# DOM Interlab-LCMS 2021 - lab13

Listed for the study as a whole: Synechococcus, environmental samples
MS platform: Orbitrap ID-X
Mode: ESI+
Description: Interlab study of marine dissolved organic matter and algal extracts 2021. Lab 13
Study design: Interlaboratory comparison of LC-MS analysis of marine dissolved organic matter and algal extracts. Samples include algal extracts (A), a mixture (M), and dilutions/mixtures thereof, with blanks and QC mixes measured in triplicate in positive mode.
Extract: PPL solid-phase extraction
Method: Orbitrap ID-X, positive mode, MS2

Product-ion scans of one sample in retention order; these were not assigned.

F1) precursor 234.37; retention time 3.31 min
72.12:6.1%, 74.13:5.7%, 85.11:1.2%, 86.15:5.0%, 110.17:18.8%, 114.17:5.0%, 116.19:7.7%, 128.20:12.7%, 132.18:2.2%, 152.22:8.6%, 170.25:4.6%, 174.30:14.3%, 175.26:7.3%, 202.31:14.2%, 202.32:11.1%, 234.34:9.4%, 234.38:100.0%, 234.42:8.0%

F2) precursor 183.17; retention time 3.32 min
57.00:14.5%, 67.12:3.8%, 73.01:21.0%, 81.15:5.2%, 91.04:12.0%, 95.18:6.7%, 114.08:100.0%, 119.09:11.0%, 123.20:12.5%, 132.10:60.1%, 137.23:3.5%, 142.10:12.8%, 155.14:8.2%, 160.13:19.4%, 165.25:3.9%, 173.54:6.0%, 183.28:4.0%, 183.30:4.9%

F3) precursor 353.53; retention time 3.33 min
99.14:3.1%, 167.25:7.5%, 173.54:7.3%, 184.29:7.5%, 212.31:11.4%, 307.48:7.7%, 321.43:3.2%, 325.51:31.2%, 326.51:5.6%, 335.46:9.0%, 335.50:5.2%, 336.44:6.7%, 336.48:4.3%, 353.48:13.5%, 353.53:100.0%, 353.56:4.4%

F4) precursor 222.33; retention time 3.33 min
58.12:13.0%, 91.14:32.1%, 105.17:16.6%, 112.08:8.3%, 119.17:8.3%, 135.18:5.4%, 148.22:7.5%, 161.24:10.0%, 162.25:6.4%, 163.20:4.8%, 176.28:13.2%, 178.26:9.5%, 178.30:6.0%, 190.27:10.6%, 204.30:22.0%, 222.33:100.0%, 222.37:49.9%, 222.41:27.7%

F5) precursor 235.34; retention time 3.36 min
94.16:3.0%, 130.19:25.9%, 132.18:22.5%, 157.23:17.0%, 158.22:61.7%, 175.26:100.0%, 186.24:3.3%, 217.31:10.4%, 218.30:7.7%, 235.34:31.7%, 235.38:5.7%, 235.39:8.3%

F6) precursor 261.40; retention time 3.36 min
84.13:43.9%, 86.15:3.4%, 86.18:100.0%, 130.18:15.6%, 132.23:64.7%, 142.19:4.2%, 173.55:3.5%, 198.31:18.9%, 215.33:4.4%, 229.32:3.2%, 243.35:9.3%, 244.36:15.2%, 261.38:17.4%, 261.40:18.8%, 261.42:14.7%, 261.46:5.1%

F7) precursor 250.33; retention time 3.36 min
95.14:16.0%, 105.14:30.0%, 109.17:10.2%, 169.25:10.7%, 177.25:8.5%, 203.27:9.9%, 204.28:40.1%, 215.30:19.1%, 232.29:4.7%, 232.31:97.4%, 232.33:13.9%, 232.36:11.1%, 233.32:10.3%, 250.33:26.0%, 250.35:39.4%, 250.39:87.5%, 250.40:13.2%, 250.43:100.0%

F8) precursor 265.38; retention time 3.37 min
173.54:6.0%, 192.29:6.0%, 203.32:7.7%, 205.26:2.1%, 205.30:6.2%, 219.33:7.5%, 220.31:6.0%, 221.35:14.9%, 229.32:46.5%, 233.32:5.0%, 233.36:4.8%, 247.35:65.5%, 247.39:21.7%, 248.34:5.0%, 265.38:100.0%, 265.42:88.2%, 265.46:10.7%

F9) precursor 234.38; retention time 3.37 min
72.12:6.1%, 74.13:5.0%, 85.11:1.2%, 86.15:4.5%, 110.17:14.0%, 116.19:4.6%, 128.20:8.1%, 130.19:4.8%, 132.18:4.4%, 152.22:7.6%, 158.22:14.6%, 174.30:14.3%, 175.26:23.7%, 202.31:11.9%, 202.32:10.4%, 234.34:8.2%, 234.38:100.0%, 234.42:9.1%

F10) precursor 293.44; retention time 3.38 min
85.11:2.6%, 167.25:6.7%, 173.54:6.0%, 202.29:3.7%, 205.30:8.4%, 220.35:4.0%, 231.38:6.6%, 247.35:4.5%, 257.38:5.7%, 275.37:5.3%, 275.41:21.8%, 276.36:4.2%, 276.40:4.8%, 276.43:6.1%, 293.24:2.6%, 293.40:12.8%, 293.44:100.0%, 293.48:18.5%

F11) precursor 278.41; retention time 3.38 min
83.13:4.2%, 128.20:5.4%, 149.17:4.6%, 151.21:8.2%, 166.25:20.3%, 201.25:5.5%, 210.32:3.6%, 214.13:4.5%, 218.33:6.7%, 219.27:18.0%, 228.35:8.3%, 246.36:4.5%, 260.39:4.2%, 261.38:5.6%, 278.38:5.7%, 278.41:100.0%, 278.45:69.0%, 278.49:28.4%

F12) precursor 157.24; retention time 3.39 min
53.09:2.5%, 55.07:7.8%, 55.11:2.9%, 67.12:6.0%, 69.14:9.9%, 79.13:58.0%, 81.11:4.2%, 91.14:11.6%, 93.16:100.0%, 95.14:13.1%, 95.18:4.7%, 97.16:97.5%, 105.15:2.9%, 111.19:44.8%, 121.18:31.2%, 139.21:88.3%, 157.24:8.6%

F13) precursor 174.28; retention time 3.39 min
55.07:2.2%, 67.12:2.9%, 69.14:4.5%, 79.13:19.8%, 91.14:2.4%, 93.16:56.1%, 95.14:2.7%, 95.18:3.3%, 97.16:49.9%, 111.19:33.2%, 114.20:6.6%, 121.18:15.8%, 139.21:100.0%, 157.24:66.7%, 174.26:3.4%, 174.30:4.1%

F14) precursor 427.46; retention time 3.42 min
71.16:4.7%, 85.19:5.9%, 101.16:5.4%, 111.15:5.8%, 129.18:7.7%, 147.21:5.5%, 173.54:2.9%, 212.27:2.2%, 269.38:36.2%, 269.48:3.3%, 270.38:4.2%, 271.40:17.7%, 285.39:3.3%, 299.42:6.1%, 300.43:3.4%, 393.51:2.8%, 427.46:100.0%, 427.63:4.9%

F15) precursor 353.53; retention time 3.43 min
85.11:1.7%, 167.25:10.2%, 173.54:4.9%, 184.29:8.5%, 212.31:11.7%, 307.48:7.3%, 308.42:3.2%, 321.43:7.5%, 325.51:27.6%, 326.51:4.8%, 335.46:5.6%, 335.50:3.9%, 336.44:3.7%, 337.48:2.9%, 353.48:14.2%, 353.53:100.0%, 353.56:8.3%

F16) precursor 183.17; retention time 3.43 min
57.00:15.8%, 73.01:10.5%, 81.15:5.9%, 91.04:8.9%, 93.16:3.9%, 95.18:5.0%, 98.07:4.6%, 114.08:100.0%, 119.09:5.5%, 119.20:3.1%, 123.20:9.5%, 132.10:20.8%, 137.20:8.4%, 142.10:17.4%, 160.13:7.4%, 165.25:3.0%, 183.28:3.5%, 183.30:3.0%

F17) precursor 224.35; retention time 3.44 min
57.00:8.4%, 58.12:9.9%, 60.14:6.8%, 79.13:13.0%, 91.14:7.3%, 93.16:44.6%, 98.07:8.6%, 114.08:100.0%, 121.18:16.5%, 132.11:17.0%, 142.10:52.0%, 156.13:5.8%, 160.13:25.0%, 165.22:29.2%, 224.28:5.2%, 224.31:12.8%, 224.35:77.8%, 224.39:42.2%

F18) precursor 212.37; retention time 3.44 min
84.16:28.0%, 89.04:1.7%, 95.18:1.9%, 107.16:1.5%, 110.17:1.3%, 152.22:2.0%, 153.21:2.2%, 173.54:4.4%, 173.55:2.0%, 194.27:2.4%, 194.31:1.6%, 194.35:10.2%, 212.26:3.4%, 212.30:6.0%, 212.32:1.3%, 212.34:4.3%, 212.35:5.3%, 212.37:100.0%

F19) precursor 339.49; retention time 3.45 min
83.13:29.9%, 124.16:18.0%, 139.18:24.8%, 152.22:29.5%, 173.54:83.5%, 175.25:26.4%, 189.28:27.4%, 231.33:26.8%, 259.35:28.6%, 261.37:31.9%, 278.38:30.3%, 306.40:30.9%, 307.42:36.0%, 323.44:30.8%, 323.48:31.2%, 324.43:100.0%, 324.47:44.5%, 325.45:29.7%

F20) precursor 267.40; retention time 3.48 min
95.18:5.5%, 124.20:12.5%, 127.16:2.2%, 136.21:7.0%, 169.22:5.1%, 173.54:6.8%, 196.29:6.3%, 203.32:11.6%, 207.28:15.7%, 221.35:7.4%, 222.37:8.7%, 231.34:29.7%, 231.38:4.3%, 249.37:52.1%, 250.35:4.4%, 267.36:12.7%, 267.40:100.0%, 267.44:25.0%

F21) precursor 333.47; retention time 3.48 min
83.13:14.4%, 86.15:19.4%, 111.15:13.4%, 125.18:14.1%, 128.20:10.7%, 142.23:11.3%, 184.28:12.7%, 202.31:18.0%, 206.25:1.9%, 241.34:6.7%, 255.37:9.0%, 283.39:12.7%, 301.42:17.2%, 315.45:32.5%, 333.44:8.1%, 333.47:100.0%, 333.51:22.9%

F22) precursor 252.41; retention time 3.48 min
88.13:3.7%, 126.14:4.1%, 146.85:1.4%, 160.26:2.2%, 165.28:2.4%, 176.28:2.7%, 192.33:2.8%, 193.28:2.9%, 206.32:2.1%, 220.31:3.7%, 234.31:2.2%, 234.34:9.0%, 234.38:5.0%, 252.34:5.5%, 252.37:19.0%, 252.39:5.0%, 252.41:100.0%, 252.45:19.3%

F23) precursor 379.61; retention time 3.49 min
71.16:7.2%, 105.14:6.0%, 125.18:2.6%, 173.54:5.1%, 178.23:2.1%, 202.31:3.3%, 204.28:3.0%, 232.31:77.1%, 233.31:13.2%, 238.31:3.1%, 250.33:100.0%, 251.34:19.1%, 333.47:2.2%, 361.50:4.9%, 362.50:2.3%, 379.53:17.9%, 379.56:16.5%, 379.60:6.1%

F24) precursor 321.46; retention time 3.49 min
173.54:8.5%, 201.84:2.2%, 202.31:3.3%, 229.32:17.1%, 230.33:3.9%, 243.35:5.4%, 261.38:5.1%, 275.41:5.2%, 277.43:3.4%, 289.40:14.7%, 303.40:5.5%, 303.43:27.4%, 304.42:9.9%, 313.99:2.1%, 321.42:10.4%, 321.46:100.0%, 321.50:38.4%, 321.54:7.7%

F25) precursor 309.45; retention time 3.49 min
59.11:38.5%, 117.21:5.6%, 146.84:2.9%, 146.85:2.6%, 221.31:5.8%, 232.33:5.5%, 246.36:6.0%, 247.39:7.3%, 263.40:5.7%, 273.39:9.4%, 277.39:10.6%, 291.42:26.8%, 292.41:17.6%, 292.43:6.2%, 309.41:9.5%, 309.45:100.0%, 309.49:39.8%, 309.53:6.0%

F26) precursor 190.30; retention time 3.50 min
85.15:4.7%, 106.07:7.6%, 109.17:6.3%, 121.15:14.4%, 127.20:16.1%, 137.20:8.8%, 149.12:7.2%, 149.17:100.0%, 155.22:7.9%, 167.15:15.3%, 172.21:4.3%, 173.25:15.1%, 173.54:5.0%, 173.55:4.6%, 190.27:12.1%, 190.31:25.2%, 190.32:4.4%, 190.35:4.8%

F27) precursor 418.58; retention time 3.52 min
71.16:43.3%, 110.17:48.7%, 111.15:58.3%, 126.18:36.0%, 129.18:38.0%, 149.17:81.2%, 201.31:100.0%, 337.43:40.9%, 337.46:34.9%, 355.45:32.1%, 365.45:36.8%, 365.48:49.2%, 383.48:54.4%, 383.51:37.9%, 401.61:59.9%, 418.58:61.0%, 418.61:78.2%, 418.64:43.2%

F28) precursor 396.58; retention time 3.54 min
84.13:9.0%, 98.16:13.9%, 109.14:5.7%, 126.18:38.1%, 140.21:33.8%, 141.19:20.8%, 158.24:24.4%, 170.26:12.3%, 182.26:54.1%, 200.29:100.0%, 201.29:10.0%, 218.32:79.7%, 219.32:8.7%, 361.45:3.4%, 379.52:19.2%, 396.52:13.1%, 396.56:25.8%, 396.60:24.1%

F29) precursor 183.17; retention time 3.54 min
57.00:15.1%, 67.12:4.1%, 73.01:9.6%, 81.15:4.2%, 91.04:7.6%, 95.14:3.5%, 95.18:5.5%, 98.07:4.6%, 109.17:4.4%, 114.08:100.0%, 119.09:7.2%, 123.20:12.7%, 132.10:20.3%, 138.23:3.8%, 142.10:18.5%, 160.13:5.6%, 165.25:3.8%, 183.28:6.4%

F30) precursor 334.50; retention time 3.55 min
83.13:15.9%, 86.15:23.1%, 110.17:6.4%, 111.15:17.5%, 125.18:21.2%, 128.20:16.1%, 142.23:12.4%, 152.22:5.1%, 184.28:13.8%, 202.31:18.5%, 203.24:4.7%, 285.37:4.2%, 316.45:7.3%, 317.43:4.5%, 334.34:3.6%, 334.46:14.5%, 334.50:100.0%, 334.53:60.0%

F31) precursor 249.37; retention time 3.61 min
188.28:10.4%, 203.32:11.7%, 216.30:16.1%, 231.34:100.0%, 249.37:43.7%

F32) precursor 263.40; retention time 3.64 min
69.10:0.8%, 70.13:10.3%, 144.22:7.0%, 158.25:12.8%, 173.54:3.5%, 174.26:6.2%, 185.29:4.3%, 198.27:5.0%, 203.32:2.9%, 213.31:29.9%, 216.30:2.8%, 216.32:12.7%, 231.34:23.5%, 245.37:21.1%, 263.36:5.9%, 263.40:100.0%, 263.44:4.0%

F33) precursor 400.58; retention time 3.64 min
97.12:38.9%, 99.14:32.7%, 111.15:49.0%, 127.16:99.7%, 145.19:23.3%, 155.19:100.0%, 169.22:23.4%, 173.55:18.6%, 187.25:92.2%, 205.27:15.5%, 269.33:30.4%, 319.43:17.7%, 347.46:32.4%, 365.45:20.2%, 365.49:37.0%, 383.48:23.2%, 383.51:29.0%, 400.55:16.1%

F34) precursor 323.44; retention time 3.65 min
173.54:10.3%, 174.23:2.9%, 189.29:5.9%, 259.33:9.2%, 260.35:6.6%, 277.39:6.6%, 278.38:7.5%, 291.39:100.0%, 291.42:9.9%, 292.39:12.1%, 305.42:25.4%, 305.45:15.6%, 306.40:9.0%, 323.44:67.1%, 323.48:99.7%, 323.52:34.7%, 323.56:21.3%

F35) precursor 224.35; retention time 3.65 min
57.00:8.6%, 58.12:9.4%, 79.13:12.9%, 91.14:7.5%, 93.16:42.9%, 98.07:9.2%, 114.08:100.0%, 121.18:19.0%, 132.10:15.5%, 142.10:51.4%, 160.13:24.6%, 165.22:30.3%, 178.30:12.2%, 206.29:5.8%, 206.32:16.8%, 224.31:15.0%, 224.35:87.7%, 224.39:96.1%

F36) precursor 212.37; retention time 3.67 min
79.13:1.7%, 81.15:1.5%, 84.16:18.9%, 97.16:1.4%, 107.19:2.2%, 135.18:1.8%, 138.26:57.3%, 152.22:2.8%, 152.29:1.9%, 173.55:2.9%, 180.28:2.3%, 194.27:5.3%, 194.31:2.5%, 212.25:2.7%, 212.30:7.1%, 212.34:8.0%, 212.35:1.4%, 212.37:100.0%

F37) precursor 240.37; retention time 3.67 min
59.11:23.3%, 101.16:27.4%, 114.10:6.0%, 140.22:10.7%, 162.25:9.8%, 173.54:17.5%, 180.28:13.0%, 208.27:6.6%, 208.31:100.0%, 222.30:14.3%, 222.33:17.7%, 222.34:10.8%, 240.32:24.9%, 240.34:13.7%, 240.36:34.3%, 240.37:90.8%, 240.40:66.4%, 240.43:14.1%

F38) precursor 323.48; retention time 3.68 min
173.54:6.6%, 174.23:5.8%, 259.33:9.2%, 260.35:7.9%, 264.38:5.7%, 277.39:5.8%, 291.39:100.0%, 291.42:8.7%, 292.39:16.5%, 305.42:15.7%, 305.45:11.6%, 306.40:10.7%, 306.44:6.2%, 323.44:67.0%, 323.48:80.8%, 323.52:28.3%, 323.56:19.0%

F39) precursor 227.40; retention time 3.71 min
55.11:9.3%, 83.17:6.4%, 100.21:100.0%, 209.37:21.7%, 227.40:40.4%

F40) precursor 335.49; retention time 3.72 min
128.20:9.3%, 135.18:2.9%, 146.23:7.9%, 149.17:3.2%, 173.55:5.0%, 174.25:13.2%, 188.28:12.2%, 195.26:6.5%, 243.35:5.1%, 275.41:4.8%, 295.42:5.8%, 303.43:35.0%, 317.43:5.8%, 317.46:9.8%, 319.45:4.1%, 335.46:29.9%, 335.49:100.0%, 335.53:45.2%

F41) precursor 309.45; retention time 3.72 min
59.11:33.5%, 85.11:2.7%, 116.19:6.7%, 120.20:50.5%, 123.20:13.8%, 124.20:6.9%, 162.24:20.3%, 247.39:7.2%, 249.37:6.7%, 264.38:6.9%, 277.39:10.9%, 291.39:7.0%, 291.42:24.3%, 292.41:16.8%, 309.41:12.2%, 309.45:100.0%, 309.49:32.3%

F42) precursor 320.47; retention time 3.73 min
126.18:5.2%, 138.19:4.6%, 168.23:4.2%, 168.27:4.6%, 202.32:6.0%, 230.38:59.3%, 231.39:4.5%, 240.38:4.9%, 258.40:27.1%, 276.43:12.4%, 289.40:7.5%, 303.43:5.5%, 320.43:3.7%, 320.47:100.0%, 320.50:63.4%, 320.54:49.6%

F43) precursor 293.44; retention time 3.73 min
85.11:1.5%, 173.54:7.0%, 203.35:5.7%, 229.36:3.9%, 231.38:18.0%, 247.39:4.8%, 249.41:7.7%, 257.38:4.4%, 261.35:3.1%, 261.39:3.2%, 275.37:3.8%, 275.41:24.7%, 276.36:3.2%, 276.40:5.5%, 293.35:1.6%, 293.40:15.1%, 293.44:100.0%, 293.48:10.4%

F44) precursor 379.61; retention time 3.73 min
71.16:5.4%, 83.13:4.0%, 105.14:4.8%, 124.20:9.5%, 170.25:3.6%, 173.54:6.8%, 188.31:6.5%, 202.31:3.9%, 204.28:4.7%, 232.31:80.4%, 233.31:11.7%, 250.33:100.0%, 251.34:16.8%, 361.50:6.5%, 379.53:26.0%, 379.56:21.2%, 379.61:6.4%

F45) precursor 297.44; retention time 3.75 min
81.15:11.1%, 161.26:13.1%, 173.55:16.8%, 177.23:7.2%, 220.31:11.1%, 234.34:11.4%, 237.36:12.3%, 252.37:15.3%, 256.52:17.1%, 262.37:11.0%, 279.41:27.1%, 279.51:14.7%, 280.40:41.7%, 297.44:100.0%, 297.48:51.0%, 297.52:17.6%, 297.55:93.5%

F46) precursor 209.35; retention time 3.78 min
59.11:100.0%, 85.04:3.3%, 89.15:35.3%, 93.16:2.9%, 103.18:47.8%, 107.19:2.8%, 133.22:10.2%, 147.25:3.6%, 149.24:2.6%, 173.54:2.5%, 191.27:4.0%, 191.31:13.2%, 209.30:6.8%, 209.34:14.0%, 209.35:9.4%, 209.36:6.1%, 209.37:3.7%

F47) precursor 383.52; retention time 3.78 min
173.54:11.0%, 291.39:9.8%, 305.42:8.9%, 319.41:13.4%, 333.44:10.6%, 349.44:9.7%, 349.47:9.4%, 351.47:60.4%, 352.47:12.8%, 365.50:24.9%, 366.48:15.5%, 367.47:9.3%, 367.50:8.2%, 383.52:100.0%, 383.56:33.7%, 383.60:10.4%, 383.71:26.7%

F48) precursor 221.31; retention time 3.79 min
103.16:3.0%, 120.20:100.0%, 121.18:4.8%, 163.24:2.2%, 180.28:19.1%, 196.29:9.5%, 203.32:6.7%, 221.31:29.4%, 221.35:7.9%

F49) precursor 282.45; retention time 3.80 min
87.13:7.1%, 146.85:1.6%, 176.28:5.2%, 204.30:6.9%, 208.34:9.9%, 222.37:3.8%, 232.33:4.1%, 250.36:17.6%, 264.35:4.2%, 264.38:6.3%, 264.42:3.9%, 282.38:7.8%, 282.41:23.5%, 282.43:4.4%, 282.45:100.0%, 282.49:22.7%, 282.50:6.9%

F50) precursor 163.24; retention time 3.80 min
55.11:6.6%, 79.13:6.2%, 91.14:20.0%, 95.14:19.1%, 103.16:35.1%, 105.14:100.0%, 105.15:5.7%, 105.17:15.5%, 107.19:8.6%, 120.20:6.7%, 121.18:69.5%, 131.18:9.8%, 135.21:33.9%, 163.20:7.0%, 163.24:40.8%, 163.25:32.6%, 163.27:23.2%, 163.28:33.2%

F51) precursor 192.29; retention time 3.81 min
86.18:12.4%, 91.14:100.0%, 100.12:10.6%, 100.21:33.3%, 110.12:8.0%, 119.17:19.3%, 128.15:24.8%, 160.23:27.8%, 164.27:14.5%, 173.54:7.5%, 192.26:15.9%, 192.27:18.4%, 192.29:50.0%, 192.30:8.5%, 192.31:14.2%, 192.33:63.9%, 192.34:10.9%, 192.36:95.3%

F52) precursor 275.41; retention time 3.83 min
57.13:3.8%, 72.15:15.3%, 84.13:4.6%, 85.11:13.7%, 86.18:7.1%, 115.14:3.6%, 116.19:6.1%, 144.21:9.7%, 162.24:5.9%, 176.27:26.3%, 214.32:5.9%, 229.36:24.1%, 242.34:5.8%, 257.38:100.0%, 258.39:3.9%, 275.38:6.8%, 275.41:57.9%, 275.45:8.6%

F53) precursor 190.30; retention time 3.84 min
81.15:25.9%, 91.14:4.3%, 109.17:35.3%, 111.15:16.3%, 120.20:31.1%, 121.15:7.2%, 127.20:16.1%, 137.20:70.7%, 149.12:6.2%, 149.17:49.9%, 155.22:42.0%, 162.22:100.0%, 173.25:58.5%, 173.54:4.3%, 190.24:42.3%, 190.27:7.3%, 190.29:12.4%, 190.31:12.7%

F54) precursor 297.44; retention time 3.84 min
74.13:29.4%, 136.21:42.3%, 137.20:18.0%, 173.54:18.1%, 179.25:39.6%, 188.29:14.0%, 196.29:89.9%, 234.34:14.3%, 237.36:23.8%, 252.37:15.9%, 256.52:18.6%, 279.41:28.1%, 280.40:43.0%, 297.44:100.0%, 297.48:52.4%, 297.55:17.6%

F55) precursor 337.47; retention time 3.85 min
161.27:5.1%, 173.55:6.7%, 232.33:4.2%, 261.38:5.5%, 274.38:6.1%, 275.41:6.4%, 277.39:4.6%, 292.41:4.9%, 305.42:14.7%, 319.45:17.0%, 319.48:5.1%, 320.43:7.3%, 337.44:5.1%, 337.47:100.0%, 337.51:52.2%, 337.55:25.3%

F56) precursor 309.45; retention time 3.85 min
59.11:24.4%, 127.16:3.1%, 133.23:7.0%, 173.54:8.9%, 204.30:6.8%, 232.33:6.9%, 245.25:9.1%, 246.36:7.3%, 259.36:6.2%, 264.38:5.9%, 273.39:7.1%, 277.39:13.3%, 291.39:7.0%, 291.42:23.7%, 292.41:18.7%, 309.41:14.3%, 309.45:100.0%, 309.49:35.8%

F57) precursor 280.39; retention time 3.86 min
174.26:5.9%, 189.27:10.6%, 202.29:8.8%, 216.28:14.4%, 220.28:6.6%, 220.31:6.6%, 234.34:4.9%, 248.34:73.2%, 262.33:8.3%, 262.37:16.4%, 262.40:6.3%, 280.36:22.9%, 280.37:21.1%, 280.40:49.6%, 280.41:9.2%, 280.43:55.6%, 280.47:100.0%, 280.50:11.1%

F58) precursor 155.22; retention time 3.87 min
55.07:11.0%, 55.11:8.8%, 67.12:13.4%, 73.01:15.7%, 79.13:13.6%, 81.15:43.7%, 83.13:29.0%, 91.04:13.8%, 95.14:9.1%, 109.17:25.2%, 111.15:58.4%, 114.08:14.3%, 114.20:100.0%, 127.20:9.1%, 129.18:20.4%, 137.20:13.1%, 155.22:39.8%, 155.31:9.9%

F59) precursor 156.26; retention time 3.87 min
55.07:6.5%, 69.14:30.9%, 82.15:10.8%, 86.11:3.9%, 93.16:6.9%, 95.17:7.5%, 97.16:29.9%, 110.18:8.5%, 110.21:50.4%, 111.15:9.0%, 112.16:13.8%, 114.20:12.3%, 115.21:24.1%, 128.23:8.0%, 138.23:73.6%, 156.23:14.5%, 156.24:14.0%, 156.26:100.0%

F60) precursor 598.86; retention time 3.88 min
86.69:5.7%, 107.90:6.6%, 124.20:11.7%, 125.18:10.7%, 126.18:7.5%, 142.23:18.9%, 146.84:5.7%, 146.85:7.2%, 173.54:11.5%, 180.28:5.8%, 184.28:100.0%, 185.28:6.8%, 223.70:6.2%, 235.34:7.3%, 240.58:5.5%, 558.78:6.2%, 564.06:6.2%, 598.86:16.0%
